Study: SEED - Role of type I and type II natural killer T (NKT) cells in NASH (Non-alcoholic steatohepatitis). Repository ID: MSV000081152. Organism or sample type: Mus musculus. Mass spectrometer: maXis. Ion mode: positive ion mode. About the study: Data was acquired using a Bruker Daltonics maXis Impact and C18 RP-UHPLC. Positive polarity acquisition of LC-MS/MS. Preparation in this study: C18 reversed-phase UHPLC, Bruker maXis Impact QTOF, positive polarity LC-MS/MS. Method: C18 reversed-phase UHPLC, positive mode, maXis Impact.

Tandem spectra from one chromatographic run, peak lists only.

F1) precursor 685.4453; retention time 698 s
158.9634	29
226.9520	20
438.2920	9
667.4551	24
667.7949	21
668.1015	12
670.7844	11
683.4553	14
685.4373	100

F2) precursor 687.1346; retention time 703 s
87.0429	4
438.2841	5
447.2909	4
496.3322	4
505.3326	4
563.3830	4
667.7899	4
679.4592	6
685.4349	9
687.1367	100

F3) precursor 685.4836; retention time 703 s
87.0438	65
157.1031	57
158.9679	71
215.1421	55
226.9509	55
389.2531	77
438.2903	100
563.3760	76
621.4208	73
679.4552	70

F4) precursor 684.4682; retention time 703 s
87.0462	56
175.1324	51
186.1243	60
216.9217	51
226.9544	67
380.2414	54
389.2485	57
447.2924	100
496.3290	59
505.3359	77

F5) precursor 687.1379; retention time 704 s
87.0453	3
226.9510	5
389.2505	4
409.2723	3
438.2882	5
467.3184	3
505.3354	4
525.3560	3
680.4680	3
687.1389	100

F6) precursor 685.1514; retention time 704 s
87.0461	54
313.1964	48
389.2522	64
409.2693	87
438.2882	100
447.2932	61
467.3131	77
563.3823	71
621.4246	64
679.4583	65

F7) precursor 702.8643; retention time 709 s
90.9778	7
158.9640	32
162.9973	5
226.9503	100
227.9510	4
298.9751	4
362.9225	11
430.9087	4
669.4258	4
699.4526	9

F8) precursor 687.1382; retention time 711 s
351.2209	3
409.2659	4
438.2874	3
447.2924	4
467.3108	4
505.3352	4
563.3713	3
621.4224	4
679.4636	3
687.1394	100

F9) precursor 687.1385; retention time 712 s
389.2500	4
409.2632	6
438.2861	3
447.2938	4
467.3113	3
505.3382	3
563.3783	3
621.4158	4
679.4596	5
687.1376	100

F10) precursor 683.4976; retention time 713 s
117.0911	50
380.2512	40
389.2514	62
438.2902	91
447.2885	100
467.3081	47
505.3342	50
563.3761	44
621.4139	60
679.4597	62

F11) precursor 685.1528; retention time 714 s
117.0917	52
389.2500	47
409.2692	79
438.2881	63
447.2946	67
467.3094	100
505.3369	49
563.3704	52
621.4178	58
679.4564	81

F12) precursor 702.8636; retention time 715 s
90.9769	7
158.9649	33
162.9998	4
200.1199	4
226.9506	100
294.9369	7
298.9656	5
362.9250	17
430.9163	4
699.9662	6

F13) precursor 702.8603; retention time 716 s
87.0453	10
90.9785	7
158.9646	30
226.9506	100
294.9392	5
355.0678	3
362.9268	13
699.4607	5
699.9523	4

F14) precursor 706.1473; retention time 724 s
87.0460	11
90.9770	6
158.9657	13
226.9501	53
389.2470	4
447.2921	5
686.8056	8
687.1402	6
687.4718	5
706.1473	100

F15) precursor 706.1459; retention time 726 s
87.0454	9
158.9641	16
162.9991	8
226.9516	34
380.2468	6
389.2500	6
447.2915	6
621.4167	6
686.8047	9
706.1487	100

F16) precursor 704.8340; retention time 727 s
90.9780	12
158.9642	21
226.9506	100
362.9277	13
409.7697	9
438.2884	9
447.2921	13
467.3083	9
525.3446	11
679.4600	11

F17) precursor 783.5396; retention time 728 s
186.1238	9
216.9200	8
226.9498	18
273.1876	11
409.2671	14
438.2891	9
447.2899	10
525.3522	12
525.8588	8
783.5376	100

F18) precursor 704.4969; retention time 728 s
87.0449	12
90.9781	10
158.9636	20
186.1261	10
226.9519	100
362.9213	11
409.2687	15
438.2883	20
447.2942	14
525.3509	15
